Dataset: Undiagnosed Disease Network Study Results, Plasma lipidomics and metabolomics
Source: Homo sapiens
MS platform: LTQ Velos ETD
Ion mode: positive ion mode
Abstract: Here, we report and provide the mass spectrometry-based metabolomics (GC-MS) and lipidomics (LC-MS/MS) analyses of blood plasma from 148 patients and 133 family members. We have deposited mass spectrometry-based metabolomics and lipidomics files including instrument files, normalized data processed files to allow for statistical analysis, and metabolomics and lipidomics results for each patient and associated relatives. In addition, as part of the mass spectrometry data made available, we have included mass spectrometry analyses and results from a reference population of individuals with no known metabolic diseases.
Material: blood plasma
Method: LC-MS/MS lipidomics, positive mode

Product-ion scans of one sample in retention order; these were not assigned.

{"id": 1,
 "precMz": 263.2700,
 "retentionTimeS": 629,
 "mz": [104.992, 109.101, 121.101, 123.080, 123.116, 132.138, 137.096, 203.106, 217.120, 217.158, 221.116, 227.143, 245.116, 245.153, 245.189, 245.225],
 "intensity": [12.3, 2.3, 2.1, 3.1, 2.2, 100.0, 2.4, 2.8, 2.1, 2.6, 2.0, 2.3, 4.3, 8.0, 3.0, 5.3]}

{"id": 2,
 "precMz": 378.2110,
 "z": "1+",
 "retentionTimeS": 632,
 "mz": [97.133, 99.113, 101.137, 111.147, 113.086, 115.092, 123.037, 141.110, 142.135, 157.071, 165.067, 248.207, 311.326, 318.299, 343.221, 359.362, 360.335, 361.165],
 "intensity": [32.9, 43.2, 24.0, 21.8, 35.5, 34.0, 34.3, 24.9, 14.9, 35.3, 21.8, 35.9, 13.3, 19.6, 29.5, 27.7, 74.3, 100.0]}

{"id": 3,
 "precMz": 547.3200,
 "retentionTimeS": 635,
 "mz": [359.245, 389.247, 417.326, 459.469, 473.477, 486.770, 487.408, 488.310, 489.375, 501.401, 503.449, 511.518, 512.302, 515.429, 528.482, 529.447, 530.297, 538.248],
 "intensity": [6.4, 5.1, 15.1, 9.9, 4.8, 10.3, 15.1, 6.0, 11.6, 5.7, 10.9, 8.8, 9.1, 4.6, 35.0, 100.0, 40.5, 5.8]}

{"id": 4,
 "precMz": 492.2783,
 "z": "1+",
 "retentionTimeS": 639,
 "mz": [113.024, 141.136, 157.134, 362.259, 403.409, 415.350, 431.475, 432.313, 433.354, 434.407, 447.513, 456.343, 457.294, 460.482, 473.490, 474.427, 475.295, 483.897],
 "intensity": [10.2, 8.2, 12.7, 22.9, 8.4, 7.7, 7.6, 21.3, 8.9, 8.2, 10.6, 10.4, 21.7, 7.0, 41.2, 100.0, 62.4, 8.3]}

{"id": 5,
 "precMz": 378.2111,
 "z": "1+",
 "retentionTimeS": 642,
 "mz": [85.061, 99.031, 101.115, 111.142, 113.056, 115.142, 123.076, 137.158, 141.153, 157.127, 171.150, 248.231, 318.220, 342.199, 343.318, 359.387, 360.263, 361.270],
 "intensity": [21.2, 80.9, 25.5, 31.0, 41.6, 69.2, 45.7, 23.9, 27.8, 70.0, 24.2, 44.7, 33.4, 23.3, 24.3, 51.6, 97.4, 100.0]}

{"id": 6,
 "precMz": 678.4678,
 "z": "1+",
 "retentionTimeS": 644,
 "mz": [184.050, 618.483, 643.309, 659.764, 660.541, 661.487, 678.464],
 "intensity": [100.0, 2.3, 2.2, 2.8, 4.8, 17.7, 9.3]}

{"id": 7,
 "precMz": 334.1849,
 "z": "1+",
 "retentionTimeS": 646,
 "mz": [101.059, 109.128, 111.133, 112.971, 123.157, 127.039, 141.129, 149.129, 157.158, 167.062, 169.041, 171.064, 215.209, 257.135, 274.267, 299.240, 316.355, 317.273],
 "intensity": [26.7, 11.6, 8.0, 11.9, 12.6, 5.8, 10.7, 12.1, 16.5, 13.2, 22.6, 10.6, 17.0, 6.5, 8.0, 22.4, 49.7, 100.0]}

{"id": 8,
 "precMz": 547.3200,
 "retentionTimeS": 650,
 "mz": [278.104, 279.225, 416.673, 417.352, 428.417, 433.317, 459.358, 473.386, 487.309, 489.371, 501.536, 503.462, 511.376, 512.324, 528.594, 529.491, 530.393, 538.910],
 "intensity": [17.1, 8.7, 5.4, 19.9, 8.4, 5.1, 7.7, 5.3, 23.1, 10.7, 5.9, 7.1, 9.2, 8.2, 38.6, 100.0, 34.4, 6.1]}

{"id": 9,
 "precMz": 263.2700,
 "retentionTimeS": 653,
 "mz": [104.992, 109.101, 123.080, 123.116, 132.138, 137.096, 146.154, 203.106, 205.085, 217.158, 227.143, 245.117, 245.152, 245.188, 245.226],
 "intensity": [11.1, 2.7, 2.3, 2.0, 100.0, 2.2, 2.1, 2.4, 2.1, 2.9, 2.1, 3.5, 7.2, 2.1, 4.3]}

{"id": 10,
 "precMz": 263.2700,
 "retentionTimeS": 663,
 "mz": [104.992, 109.101, 123.080, 132.138, 137.096, 175.111, 203.106, 217.122, 217.158, 227.142, 245.116, 245.153, 245.189, 245.226],
 "intensity": [10.6, 2.3, 3.0, 100.0, 2.1, 2.1, 2.8, 2.2, 2.6, 2.1, 4.5, 7.3, 2.3, 4.9]}

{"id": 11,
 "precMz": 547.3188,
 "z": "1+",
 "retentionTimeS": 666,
 "mz": [417.314, 431.277, 447.236, 459.314, 473.353, 485.441, 487.383, 488.543, 489.366, 501.473, 503.441, 511.436, 512.367, 515.565, 528.625, 529.458, 530.319, 538.184],
 "intensity": [15.2, 4.3, 7.0, 15.4, 7.0, 7.4, 25.3, 4.9, 15.1, 9.4, 10.6, 10.5, 10.2, 4.7, 36.0, 100.0, 31.4, 4.9]}

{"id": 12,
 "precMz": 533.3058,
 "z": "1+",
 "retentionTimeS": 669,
 "mz": [403.285, 419.391, 433.335, 445.390, 457.324, 459.361, 471.479, 473.185, 475.309, 487.506, 489.217, 497.468, 498.409, 501.400, 514.513, 515.456, 516.331, 524.922],
 "intensity": [13.0, 5.8, 4.7, 9.0, 6.7, 29.2, 6.0, 20.1, 12.2, 6.1, 7.0, 20.5, 6.4, 16.6, 14.4, 100.0, 21.8, 21.9]}

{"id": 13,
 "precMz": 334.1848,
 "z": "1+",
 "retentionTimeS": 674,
 "mz": [97.136, 99.120, 101.112, 109.084, 111.002, 113.105, 115.142, 149.033, 157.135, 169.120, 171.169, 215.119, 274.249, 288.310, 292.194, 299.202, 316.285, 317.243],
 "intensity": [33.5, 17.6, 17.5, 13.3, 15.4, 18.3, 17.1, 11.0, 16.7, 23.8, 18.9, 16.2, 12.4, 10.4, 9.6, 18.7, 65.0, 100.0]}

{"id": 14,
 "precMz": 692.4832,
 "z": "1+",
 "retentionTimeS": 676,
 "mz": [184.041, 632.606, 634.497, 657.494, 674.488, 675.437],
 "intensity": [100.0, 4.0, 2.8, 4.2, 6.5, 6.2]}

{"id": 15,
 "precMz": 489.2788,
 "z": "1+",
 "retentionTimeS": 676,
 "mz": [317.257, 329.210, 359.324, 377.117, 389.243, 401.296, 415.272, 429.224, 431.272, 443.466, 444.782, 445.459, 453.408, 454.233, 470.673, 471.427, 472.314, 480.842],
 "intensity": [10.4, 5.4, 8.3, 17.9, 6.9, 11.6, 5.8, 13.4, 18.8, 6.5, 6.8, 6.3, 22.1, 8.6, 18.9, 100.0, 32.4, 30.8]}

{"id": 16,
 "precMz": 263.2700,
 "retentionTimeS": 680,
 "mz": [104.992, 109.101, 123.080, 132.138, 146.154, 203.106, 217.159, 245.116, 245.153, 245.189, 245.225],
 "intensity": [10.0, 2.1, 2.9, 100.0, 2.0, 2.5, 2.7, 3.7, 7.5, 2.0, 3.6]}

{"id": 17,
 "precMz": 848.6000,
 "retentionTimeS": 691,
 "mz": [184.078, 524.343, 564.396, 678.537, 748.592, 798.642, 816.676, 830.695, 831.691],
 "intensity": [69.6, 2.4, 3.0, 100.0, 85.3, 30.3, 14.5, 19.8, 2.6]}

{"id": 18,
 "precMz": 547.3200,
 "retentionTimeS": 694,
 "mz": [285.278, 327.294, 417.386, 447.410, 458.882, 459.496, 473.314, 487.346, 489.347, 501.510, 503.080, 511.591, 512.444, 515.454, 528.709, 529.552, 530.422, 538.866],
 "intensity": [4.2, 4.7, 16.1, 4.3, 4.7, 8.1, 4.7, 22.0, 13.6, 6.5, 10.2, 9.1, 7.2, 6.5, 32.8, 100.0, 33.5, 7.6]}

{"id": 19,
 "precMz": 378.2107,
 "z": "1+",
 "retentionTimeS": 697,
 "mz": [97.066, 99.118, 101.063, 111.152, 113.091, 115.066, 123.105, 137.127, 141.153, 157.041, 231.165, 248.250, 318.310, 319.264, 343.218, 359.348, 360.298, 361.201],
 "intensity": [44.0, 54.4, 24.9, 23.4, 33.1, 36.4, 29.1, 17.8, 21.0, 39.5, 14.4, 35.5, 19.8, 14.7, 28.8, 40.7, 100.0, 80.6]}

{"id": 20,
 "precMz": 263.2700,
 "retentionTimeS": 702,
 "mz": [104.992, 123.080, 132.138, 137.096, 203.106, 217.122, 217.158, 245.116, 245.153, 245.190, 245.226],
 "intensity": [11.2, 2.6, 100.0, 2.6, 2.2, 2.2, 2.5, 3.6, 6.1, 2.8, 3.7]}

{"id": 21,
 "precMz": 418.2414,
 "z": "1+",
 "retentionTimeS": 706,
 "mz": [177.154, 195.133, 275.237, 289.181, 293.283, 319.257, 321.290, 331.273, 359.172, 361.246, 363.285, 373.353, 375.225, 383.162, 384.122, 400.486, 401.339, 402.219],
 "intensity": [5.5, 8.1, 8.3, 7.1, 6.8, 7.8, 6.9, 11.6, 20.9, 13.0, 20.3, 8.7, 8.1, 15.6, 10.6, 10.9, 100.0, 26.8]}

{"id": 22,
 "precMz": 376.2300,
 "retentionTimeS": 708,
 "mz": [99.086, 111.064, 113.065, 115.032, 123.105, 125.071, 141.078, 151.149, 154.924, 157.085, 169.041, 299.146, 316.224, 339.955, 341.253, 348.429, 357.441, 359.213],
 "intensity": [39.4, 5.8, 11.0, 5.6, 10.8, 6.3, 7.2, 5.1, 6.4, 48.3, 10.0, 10.4, 10.9, 6.6, 41.2, 5.5, 11.4, 100.0]}

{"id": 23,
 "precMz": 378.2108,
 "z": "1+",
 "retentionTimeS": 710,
 "mz": [95.076, 97.119, 99.058, 101.126, 111.136, 113.133, 115.144, 141.135, 142.158, 153.158, 157.116, 248.245, 290.185, 318.242, 342.217, 343.293, 360.303, 361.177],
 "intensity": [23.7, 51.6, 56.1, 29.6, 22.2, 39.1, 43.7, 26.3, 17.4, 15.5, 46.4, 27.3, 17.7, 44.0, 16.6, 20.9, 100.0, 88.5]}

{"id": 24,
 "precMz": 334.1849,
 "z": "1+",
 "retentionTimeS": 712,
 "mz": [97.029, 99.133, 101.042, 109.063, 113.091, 115.146, 127.160, 149.118, 157.154, 167.201, 169.162, 171.155, 215.211, 271.193, 274.198, 299.320, 316.340, 317.243],
 "intensity": [42.9, 20.5, 27.6, 13.4, 34.6, 13.4, 10.6, 12.1, 11.7, 17.0, 20.4, 15.4, 20.4, 10.6, 21.0, 19.8, 77.3, 100.0]}

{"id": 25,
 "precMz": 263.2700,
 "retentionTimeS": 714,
 "mz": [104.992, 109.101, 123.080, 123.116, 132.138, 146.154, 203.106, 205.121, 217.158, 245.116, 245.152, 245.189, 245.226],
 "intensity": [9.9, 2.1, 2.7, 2.1, 100.0, 2.4, 2.4, 2.1, 2.3, 3.3, 7.1, 2.3, 3.6]}

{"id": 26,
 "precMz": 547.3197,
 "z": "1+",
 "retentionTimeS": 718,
 "mz": [295.285, 343.258, 357.172, 359.311, 415.329, 417.299, 459.317, 473.340, 485.540, 487.393, 489.459, 503.368, 511.550, 512.430, 515.466, 528.708, 529.552, 530.463],
 "intensity": [4.9, 4.9, 6.1, 5.0, 4.7, 16.7, 12.0, 4.9, 5.8, 21.4, 13.1, 9.2, 7.3, 9.4, 7.1, 24.6, 100.0, 35.8]}

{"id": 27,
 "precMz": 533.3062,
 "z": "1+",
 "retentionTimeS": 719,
 "mz": [363.290, 403.350, 417.299, 419.298, 445.230, 459.306, 473.410, 475.438, 487.588, 489.292, 497.570, 498.388, 501.362, 514.756, 515.474, 516.354, 521.919, 524.916],
 "intensity": [7.2, 15.5, 7.5, 7.5, 15.9, 11.6, 23.0, 22.1, 7.9, 9.7, 19.4, 10.2, 9.1, 29.0, 100.0, 32.8, 6.7, 31.7]}

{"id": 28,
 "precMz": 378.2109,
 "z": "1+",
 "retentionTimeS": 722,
 "mz": [97.043, 99.050, 101.101, 111.131, 113.014, 115.134, 122.975, 141.114, 155.117, 157.142, 159.175, 195.120, 248.182, 289.205, 318.165, 343.179, 360.113, 361.160],
 "intensity": [40.0, 51.3, 24.0, 19.6, 28.9, 43.0, 34.4, 16.9, 18.5, 46.1, 14.2, 14.6, 26.6, 15.8, 24.1, 17.4, 100.0, 86.2]}

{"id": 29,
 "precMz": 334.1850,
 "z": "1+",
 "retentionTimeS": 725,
 "mz": [99.134, 101.025, 109.102, 111.150, 113.133, 115.135, 123.059, 131.121, 149.135, 157.130, 167.100, 169.150, 171.152, 215.104, 274.241, 299.122, 316.238, 317.178],
 "intensity": [19.6, 37.7, 16.2, 22.1, 17.7, 21.6, 14.8, 13.7, 18.5, 20.9, 22.3, 31.2, 30.3, 18.6, 15.9, 23.6, 72.5, 100.0]}

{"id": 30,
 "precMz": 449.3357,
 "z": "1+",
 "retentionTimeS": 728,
 "mz": [123.076, 239.179, 277.143, 279.285, 293.074, 319.227, 335.205, 349.285, 361.379, 387.400, 389.191, 391.388, 403.296, 405.279, 413.459, 414.400, 431.319, 432.257],
 "intensity": [5.7, 5.1, 6.5, 6.1, 5.8, 8.9, 10.3, 6.2, 13.4, 6.4, 22.6, 15.4, 12.4, 5.0, 8.6, 6.2, 100.0, 14.9]}

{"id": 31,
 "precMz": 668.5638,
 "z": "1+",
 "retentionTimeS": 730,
 "mz": [141.145, 177.116, 221.108, 223.215, 229.172, 265.173, 273.344, 283.222, 309.224, 311.351, 327.212, 353.349, 371.229, 423.295, 467.385, 511.426, 650.490, 651.583],
 "intensity": [2.0, 10.3, 9.4, 2.3, 3.1, 5.2, 11.1, 5.2, 2.9, 2.5, 4.8, 2.9, 65.4, 3.0, 5.0, 100.0, 5.9, 26.9]}

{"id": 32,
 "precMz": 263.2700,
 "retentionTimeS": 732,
 "mz": [104.992, 123.080, 123.116, 132.138, 137.096, 146.153, 203.106, 205.084, 217.121, 217.158, 245.116, 245.153, 245.190, 245.225],
 "intensity": [11.3, 2.8, 2.3, 100.0, 2.2, 2.4, 2.8, 2.0, 2.0, 2.8, 3.1, 7.0, 2.0, 3.7]}

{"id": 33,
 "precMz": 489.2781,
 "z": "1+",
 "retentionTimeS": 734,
 "mz": [264.955, 317.092, 335.182, 359.210, 377.061, 387.379, 401.241, 415.249, 429.295, 431.266, 443.306, 445.179, 453.358, 454.124, 470.549, 471.402, 472.435, 480.878],
 "intensity": [6.9, 39.7, 11.3, 12.7, 56.8, 5.6, 12.0, 5.3, 15.9, 12.4, 6.2, 9.8, 14.1, 5.1, 19.6, 100.0, 34.1, 57.7]}

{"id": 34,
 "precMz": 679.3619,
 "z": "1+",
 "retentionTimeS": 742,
 "mz": [291.291, 363.344, 435.341, 491.357, 533.463, 549.286, 565.352, 591.529, 603.421, 605.436, 619.508, 621.552, 623.583, 635.344, 649.452, 660.597, 661.528, 662.594],
 "intensity": [9.3, 10.0, 9.7, 10.0, 9.4, 49.0, 15.4, 14.7, 16.3, 11.6, 25.2, 23.6, 15.3, 12.8, 9.6, 18.3, 100.0, 47.8]}

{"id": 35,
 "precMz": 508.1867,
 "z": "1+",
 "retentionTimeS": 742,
 "mz": [97.064, 99.044, 109.101, 113.059, 115.075, 123.040, 123.080, 163.060, 172.925, 218.754, 237.079, 238.984, 256.992, 282.974, 359.789],
 "intensity": [3.4, 3.8, 2.5, 3.0, 2.8, 2.6, 5.0, 2.4, 2.2, 2.1, 100.0, 5.2, 2.7, 7.7, 2.4]}

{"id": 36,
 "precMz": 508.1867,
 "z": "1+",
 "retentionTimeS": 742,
 "mz": [123.064, 237.099, 311.198, 378.301, 393.310, 395.156, 396.171, 420.262, 447.462, 448.525, 449.474, 450.352, 459.163, 473.415, 489.420, 490.380, 491.460, 499.231],
 "intensity": [2.5, 34.6, 3.9, 2.6, 2.9, 7.2, 3.4, 2.4, 4.5, 5.4, 2.9, 2.5, 100.0, 3.6, 13.9, 14.5, 11.3, 2.8]}

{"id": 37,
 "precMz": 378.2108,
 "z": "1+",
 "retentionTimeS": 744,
 "mz": [97.060, 99.085, 101.050, 111.041, 113.113, 115.071, 123.133, 137.095, 141.156, 155.149, 156.960, 195.223, 248.254, 318.251, 343.218, 359.331, 360.267, 361.316],
 "intensity": [50.1, 60.7, 23.0, 24.8, 23.2, 55.9, 38.1, 16.4, 21.9, 15.0, 52.0, 21.1, 30.5, 38.8, 15.5, 33.7, 100.0, 90.7]}

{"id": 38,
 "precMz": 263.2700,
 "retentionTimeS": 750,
 "mz": [104.992, 109.101, 123.080, 132.138, 203.106, 217.158, 245.116, 245.153, 245.189, 245.225],
 "intensity": [10.3, 2.1, 2.9, 100.0, 2.1, 2.4, 2.9, 7.4, 2.2, 3.5]}

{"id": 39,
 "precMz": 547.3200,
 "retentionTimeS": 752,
 "mz": [377.357, 393.165, 417.291, 433.305, 447.283, 459.121, 471.488, 473.315, 487.424, 489.299, 501.498, 503.486, 511.477, 512.421, 528.655, 529.457, 530.396, 538.614],
 "intensity": [4.8, 4.7, 24.2, 4.8, 5.5, 15.1, 7.2, 8.1, 22.6, 16.5, 11.4, 7.2, 12.6, 8.2, 25.7, 100.0, 51.9, 9.5]}

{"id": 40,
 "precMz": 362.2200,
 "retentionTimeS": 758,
 "mz": [97.107, 101.087, 111.143, 112.989, 123.072, 141.123, 157.108, 181.184, 232.276, 287.097, 299.163, 302.240, 303.175, 311.195, 327.211, 343.302, 344.425, 345.187],
 "intensity": [18.9, 14.8, 9.1, 12.6, 9.1, 7.9, 11.6, 6.9, 6.9, 5.2, 8.1, 6.8, 5.1, 5.2, 15.4, 9.4, 38.8, 100.0]}

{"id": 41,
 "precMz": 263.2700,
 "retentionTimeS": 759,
 "mz": [104.992, 109.101, 121.101, 123.080, 132.138, 137.096, 203.106, 205.084, 217.158, 245.116, 245.153, 245.225],
 "intensity": [8.8, 2.6, 2.2, 2.7, 100.0, 2.7, 2.9, 2.1, 2.4, 3.2, 5.8, 4.1]}

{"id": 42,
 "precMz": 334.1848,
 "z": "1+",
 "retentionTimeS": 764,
 "mz": [99.112, 101.078, 111.111, 113.067, 115.121, 123.128, 149.023, 157.141, 167.187, 169.158, 171.130, 187.129, 204.229, 215.190, 274.304, 299.155, 316.257, 317.263],
 "intensity": [24.5, 28.5, 16.2, 25.2, 21.7, 12.0, 22.4, 25.2, 15.0, 22.4, 30.4, 12.0, 16.7, 15.6, 16.0, 15.0, 71.0, 100.0]}

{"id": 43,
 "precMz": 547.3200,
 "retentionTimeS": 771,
 "mz": [309.264, 375.328, 415.268, 417.246, 447.443, 459.422, 485.464, 486.761, 487.452, 489.311, 502.911, 503.559, 511.526, 512.369, 528.476, 529.451, 530.335, 538.314],
 "intensity": [5.2, 7.5, 7.7, 17.6, 5.8, 12.0, 6.1, 9.1, 10.8, 12.5, 5.1, 6.4, 8.0, 7.4, 34.1, 100.0, 47.2, 5.9]}

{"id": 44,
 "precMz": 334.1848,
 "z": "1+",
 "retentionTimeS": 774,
 "mz": [97.129, 99.134, 101.068, 109.067, 113.031, 115.073, 123.056, 149.147, 155.195, 157.161, 167.146, 169.167, 171.157, 215.120, 274.153, 299.209, 316.186, 317.186],
 "intensity": [26.4, 14.0, 23.0, 15.7, 22.7, 19.2, 16.5, 18.4, 13.7, 11.0, 12.5, 24.4, 24.8, 12.3, 11.8, 15.6, 60.0, 100.0]}

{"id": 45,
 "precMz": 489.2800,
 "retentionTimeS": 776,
 "mz": [297.157, 317.073, 325.135, 335.199, 357.218, 359.175, 377.179, 389.209, 401.141, 429.344, 431.311, 433.254, 443.392, 445.373, 453.366, 471.305, 472.342, 480.793],
 "intensity": [5.2, 20.9, 5.1, 9.0, 5.7, 10.0, 26.9, 7.2, 13.9, 12.1, 13.0, 27.6, 6.1, 5.7, 11.5, 100.0, 41.9, 62.9]}

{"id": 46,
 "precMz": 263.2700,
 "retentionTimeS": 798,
 "mz": [104.992, 123.080, 132.138, 137.096, 203.107, 217.158, 245.116, 245.152, 245.189, 245.226],
 "intensity": [10.6, 2.3, 100.0, 2.2, 2.2, 2.1, 3.5, 5.2, 2.4, 3.3]}

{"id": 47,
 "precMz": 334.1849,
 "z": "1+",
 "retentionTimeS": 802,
 "mz": [97.125, 101.107, 115.093, 123.070, 131.116, 143.149, 149.098, 167.144, 169.090, 171.118, 204.186, 215.200, 271.283, 274.279, 298.165, 299.329, 316.297, 317.338],
 "intensity": [17.7, 23.2, 24.7, 10.9, 7.3, 6.2, 13.9, 8.7, 15.6, 23.9, 13.8, 11.0, 6.1, 7.8, 7.4, 16.7, 39.8, 100.0]}

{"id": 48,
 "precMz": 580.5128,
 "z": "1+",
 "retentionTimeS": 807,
 "mz": [133.023, 177.082, 184.062, 221.119, 239.104, 265.144, 273.168, 283.138, 423.306, 562.416, 563.460, 580.512],
 "intensity": [4.5, 5.0, 12.6, 2.3, 2.2, 2.0, 5.3, 51.9, 100.0, 74.0, 23.0, 7.6]}

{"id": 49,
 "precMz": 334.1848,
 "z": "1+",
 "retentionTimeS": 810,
 "mz": [97.089, 109.118, 113.104, 115.132, 125.125, 141.138, 148.954, 157.130, 169.108, 171.195, 187.162, 215.145, 274.293, 288.238, 299.206, 306.335, 316.259, 317.180],
 "intensity": [40.0, 18.1, 22.2, 14.5, 10.8, 10.4, 20.7, 21.6, 24.0, 27.1, 9.9, 21.7, 15.8, 9.9, 30.9, 12.0, 80.2, 100.0]}

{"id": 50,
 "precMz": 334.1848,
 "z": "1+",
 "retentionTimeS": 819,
 "mz": [97.131, 99.054, 109.072, 111.149, 113.136, 115.150, 123.112, 149.131, 157.112, 167.209, 169.149, 171.119, 257.189, 274.243, 276.170, 299.303, 316.284, 317.198],
 "intensity": [29.2, 29.2, 14.4, 15.0, 19.7, 12.2, 14.0, 22.2, 19.6, 20.0, 19.3, 28.3, 13.0, 24.8, 12.2, 20.4, 83.8, 100.0]}

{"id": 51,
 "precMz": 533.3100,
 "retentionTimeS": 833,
 "mz": [307.232, 403.210, 419.356, 445.261, 459.255, 471.564, 472.776, 473.443, 475.249, 477.425, 489.446, 497.241, 498.341, 501.341, 515.428, 516.361, 522.131, 524.880],
 "intensity": [8.4, 24.3, 9.1, 19.0, 9.1, 9.4, 9.3, 25.8, 20.1, 8.9, 13.4, 17.5, 12.9, 9.4, 100.0, 32.8, 9.1, 46.4]}

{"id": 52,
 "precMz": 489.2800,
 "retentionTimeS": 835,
 "mz": [283.153, 317.154, 335.220, 377.077, 401.221, 412.228, 427.390, 429.290, 431.358, 433.278, 443.475, 445.348, 453.434, 470.502, 471.335, 472.237, 478.017, 480.830],
 "intensity": [8.2, 23.1, 9.3, 35.6, 19.8, 7.7, 8.2, 21.0, 16.5, 30.4, 8.3, 7.9, 13.9, 17.9, 100.0, 48.7, 11.0, 42.4]}

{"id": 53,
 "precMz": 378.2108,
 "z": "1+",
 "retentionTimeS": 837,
 "mz": [93.122, 97.052, 99.128, 113.147, 115.144, 123.051, 155.155, 157.052, 179.086, 183.001, 231.144, 248.205, 290.309, 342.205, 343.211, 359.365, 360.355, 361.328],
 "intensity": [8.3, 24.0, 57.4, 25.3, 44.8, 16.3, 10.7, 28.5, 10.8, 10.9, 10.4, 31.6, 10.8, 12.7, 13.2, 14.8, 100.0, 70.9]}

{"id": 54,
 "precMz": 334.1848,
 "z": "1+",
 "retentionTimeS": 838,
 "mz": [99.082, 101.141, 109.136, 113.134, 115.145, 123.143, 131.119, 149.086, 167.144, 169.188, 171.191, 204.125, 271.207, 274.312, 276.194, 299.250, 316.359, 317.285],
 "intensity": [18.2, 27.1, 17.3, 22.4, 21.1, 16.4, 13.3, 23.8, 17.3, 30.4, 32.3, 9.0, 11.6, 14.8, 9.9, 22.4, 59.1, 100.0]}

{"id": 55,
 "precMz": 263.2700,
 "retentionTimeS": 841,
 "mz": [104.992, 123.080, 132.138, 137.095, 245.116, 245.153, 245.190, 245.225],
 "intensity": [9.0, 2.4, 100.0, 2.0, 2.3, 5.2, 2.3, 3.1]}

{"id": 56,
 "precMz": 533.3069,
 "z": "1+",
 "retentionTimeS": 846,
 "mz": [333.268, 343.197, 403.327, 445.272, 457.383, 459.431, 471.578, 473.356, 475.363, 477.424, 487.556, 489.305, 497.431, 498.349, 514.667, 515.466, 516.418, 524.932],
 "intensity": [7.6, 15.8, 20.5, 16.9, 13.6, 13.9, 11.3, 27.3, 25.5, 9.5, 14.8, 12.3, 20.5, 13.8, 27.5, 100.0, 40.7, 62.3]}

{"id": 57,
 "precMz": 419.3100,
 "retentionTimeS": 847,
 "mz": [71.097, 85.122, 127.106, 149.020, 261.160, 275.108, 289.283, 293.211, 331.337, 345.205, 359.183, 361.316, 363.293, 373.301, 383.238, 401.305, 402.252, 419.314],
 "intensity": [6.8, 17.6, 61.5, 20.1, 8.9, 100.0, 8.9, 28.1, 7.7, 5.2, 11.1, 6.6, 11.9, 5.6, 11.2, 60.1, 18.1, 47.2]}

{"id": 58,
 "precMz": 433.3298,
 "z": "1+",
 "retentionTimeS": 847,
 "mz": [85.099, 99.095, 127.081, 141.086, 149.008, 275.091, 289.106, 293.147, 307.154, 313.273, 320.975, 322.878, 345.344, 373.220, 387.193, 414.378, 415.327, 416.241],
 "intensity": [66.5, 30.1, 100.0, 96.6, 12.3, 90.0, 88.6, 90.1, 51.7, 11.7, 22.6, 14.8, 10.8, 16.5, 12.4, 11.6, 96.2, 79.7]}

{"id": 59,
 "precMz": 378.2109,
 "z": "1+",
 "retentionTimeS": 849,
 "mz": [95.128, 97.078, 101.106, 109.087, 111.133, 113.017, 115.144, 123.103, 141.121, 157.130, 203.160, 248.123, 290.340, 318.121, 319.381, 359.339, 360.296, 361.288],
 "intensity": [13.6, 38.5, 23.3, 13.3, 25.2, 32.2, 42.2, 32.0, 30.9, 33.4, 11.7, 37.2, 14.5, 21.7, 12.8, 30.7, 100.0, 73.8]}

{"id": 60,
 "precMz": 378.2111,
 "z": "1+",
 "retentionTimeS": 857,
 "mz": [95.124, 97.086, 99.109, 101.115, 111.110, 113.036, 114.146, 115.036, 123.123, 137.036, 141.181, 157.131, 248.237, 320.342, 343.304, 359.371, 360.300, 361.204],
 "intensity": [20.3, 34.1, 60.1, 41.6, 19.1, 39.8, 42.0, 43.0, 26.3, 20.3, 37.7, 34.1, 32.4, 22.1, 19.6, 28.2, 100.0, 64.8]}
